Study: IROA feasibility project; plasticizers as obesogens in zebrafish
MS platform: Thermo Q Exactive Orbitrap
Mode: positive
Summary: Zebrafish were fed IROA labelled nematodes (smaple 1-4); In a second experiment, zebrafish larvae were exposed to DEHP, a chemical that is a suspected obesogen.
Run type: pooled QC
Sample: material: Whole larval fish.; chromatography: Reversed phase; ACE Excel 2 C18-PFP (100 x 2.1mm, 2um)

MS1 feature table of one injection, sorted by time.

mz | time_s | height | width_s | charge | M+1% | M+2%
237.062 | 49 | 3.5e5 | 2 | - | - | -
83.049 | 49 | 2.8e5 | 2 | - | - | -
103.039 | 49 | 2.5e5 | 2 | - | - | -
176.060 | 49 | 2.3e5 | 2 | - | - | -
182.048 | 50 | 1.3e6 | 2 | - | - | -
115.087 | 50 | 9.4e5 | 2 | - | - | -
155.028 | 50 | 5.8e5 | 2 | - | - | -
193.070 | 50 | 4.8e5 | 2 | - | - | -
259.074 | 50 | 2.7e5 | 1 | - | - | -
143.543 | 50 | 2.6e5 | 2 | - | - | -
176.066 | 50 | 2.1e5 | 2 | - | - | -
111.518 | 50 | 1.6e5 | 2 | - | - | -
193.036 | 50 | 1.4e5 | 2 | - | - | -
177.041 | 50 | 2.7e5 | 2 | - | - | -
215.052 | 50 | 2.3e5 | 2 | - | - | -
156.026 | 50 | 2.2e5 | 2 | - | - | -
111.055 | 50 | 1.9e5 | 2 | - | - | -
121.068 | 50 | 5.5e5 | 2 | - | - | -
205.082 | 50 | 5.3e5 | 3 | - | - | -
111.020 | 50 | 2.7e5 | 3 | - | - | -
74.023 | 50 | 1.8e5 | 1 | - | - | -
154.026 | 50 | 6.3e5 | 2 | - | - | -
173.042 | 50 | 4.2e5 | 2 | - | - | -
71.073 | 50 | 2.2e5 | 2 | - | - | -
384.142 | 50 | 2.2e5 | 1 | - | - | -
102.512 | 50 | 1.8e5 | 2 | - | - | -
122.019 | 50 | 1.8e5 | 7 | - | - | -
133.049 | 50 | 1.1e6 | 2 | - | - | -
160.034 | 50 | 5.3e5 | 2 | - | - | -
192.575 | 50 | 3.5e5 | 1 | - | - | -
175.107 | 50 | 2.5e5 | 1 | - | - | -
185.042 | 50 | 2.1e5 | 1 | - | - | -
182.985 | 51 | 6.5e5 | 6 | - | - | -
200.022 | 51 | 2.7e5 | 2 | - | - | -
365.105 | 51 | 2.1e5 | 1 | - | - | -
257.073 | 51 | 1.6e5 | 1 | - | - | -
124.525 | 51 | 2.4e5 | 2 | - | - | -
100.039 | 51 | 1.4e5 | 2 | - | - | -
84.960 | 51 | 3.1e5 | 2 | - | - | -
151.048 | 51 | 2.3e5 | 1 | - | - | -
98.984 | 51 | 2.1e5 | 6 | - | - | -
130.525 | 51 | 1.7e5 | 1 | - | - | -
171.051 | 51 | 1.6e5 | 1 | - | - | -
81.521 | 51 | 5.6e5 | 4 | - | - | -
130.062 | 51 | 5.4e5 | 2 | - | - | -
248.059 | 51 | 3.9e5 | 2 | - | - | -
246.143 | 51 | 3.1e5 | 2 | - | - | -
221.113 | 51 | 1.7e5 | 2 | - | - | -
112.050 | 51 | 2.5e5 | 2 | - | - | -
101.060 | 52 | 1.5e5 | 1 | - | - | -
200.044 | 52 | 1.4e5 | 1 | - | - | -
117.536 | 52 | 1.3e5 | 1 | - | - | -
421.157 | 52 | 5.0e5 | 2 | 1 | 18 | -
309.092 | 52 | 4.4e5 | 6 | - | - | -
219.097 | 52 | 2.7e5 | 3 | - | - | -
332.145 | 52 | 2.0e5 | 1 | - | - | -
844.703 | 52 | 1.3e5 | 1 | - | - | -
88.023 | 52 | 9.2e5 | 3 | - | - | -
161.092 | 52 | 2.7e5 | 3 | - | - | -
174.012 | 52 | 4.3e5 | 7 | - | - | -
148.096 | 52 | 8.0e5 | 2 | - | - | -
609.145 | 52 | 5.0e5 | 3 | 1 | 29 | -
347.016 | 52 | 4.1e5 | 6 | - | - | -
278.080 | 52 | 3.9e5 | 2 | - | - | -
638.100 | 52 | 2.9e5 | 3 | - | - | -
639.103 | 52 | 2.0e5 | 3 | - | - | -
203.103 | 52 | 1.5e5 | 2 | - | - | -
236.096 | 53 | 8.3e5 | 4 | 1 | 16 | -
249.154 | 53 | 5.0e5 | 2 | - | - | -
116.107 | 53 | 2.1e5 | 1 | - | - | -
162.076 | 53 | 8.1e5 | 2 | 1 | 13 | -
263.146 | 53 | 6.1e5 | 2 | - | - | -
188.103 | 53 | 4.1e5 | 2 | - | - | -
127.050 | 53 | 2.5e5 | 2 | - | - | -
128.070 | 53 | 2.2e5 | 3 | - | - | -
276.118 | 53 | 7.3e5 | 2 | - | - | -
424.165 | 53 | 5.6e5 | 2 | 1 | 24 | -
159.076 | 53 | 5.0e5 | 3 | - | - | -
88.039 | 53 | 3.8e5 | 4 | - | - | -
152.038 | 53 | 2.8e5 | 2 | - | - | -
72.055 | 53 | 2.6e5 | 1 | - | - | -
930.187 | 53 | 2.1e5 | 2 | - | - | -
87.079 | 53 | 1.7e5 | 1 | - | - | -
187.071 | 53 | 1.0e6 | 3 | 1 | 5 | -
191.102 | 53 | 9.7e5 | 2 | - | - | -
106.086 | 53 | 8.6e5 | 2 | - | - | -
279.119 | 53 | 8.2e5 | 2 | 1 | 15 | -
292.112 | 53 | 7.3e5 | 2 | - | - | -
623.134 | 53 | 3.7e5 | 5 | 1 | 36 | -
114.055 | 53 | 2.9e5 | 2 | - | - | -
647.100 | 53 | 2.0e5 | 2 | - | - | -
210.163 | 53 | 1.4e5 | 1 | - | - | -
247.091 | 54 | 1.1e6 | 3 | 1 | 14 | -
193.154 | 54 | 1.1e6 | 2 | 1 | 11 | -
368.165 | 54 | 1.0e6 | 1 | 1 | 15 | -
134.044 | 54 | 6.1e5 | 5 | - | - | -
901.231 | 54 | 3.1e5 | 2 | - | - | -
146.044 | 54 | 2.3e5 | 3 | - | - | -
205.118 | 54 | 2.1e5 | 2 | - | - | -
263.087 | 54 | 1.5e5 | 2 | - | - | -
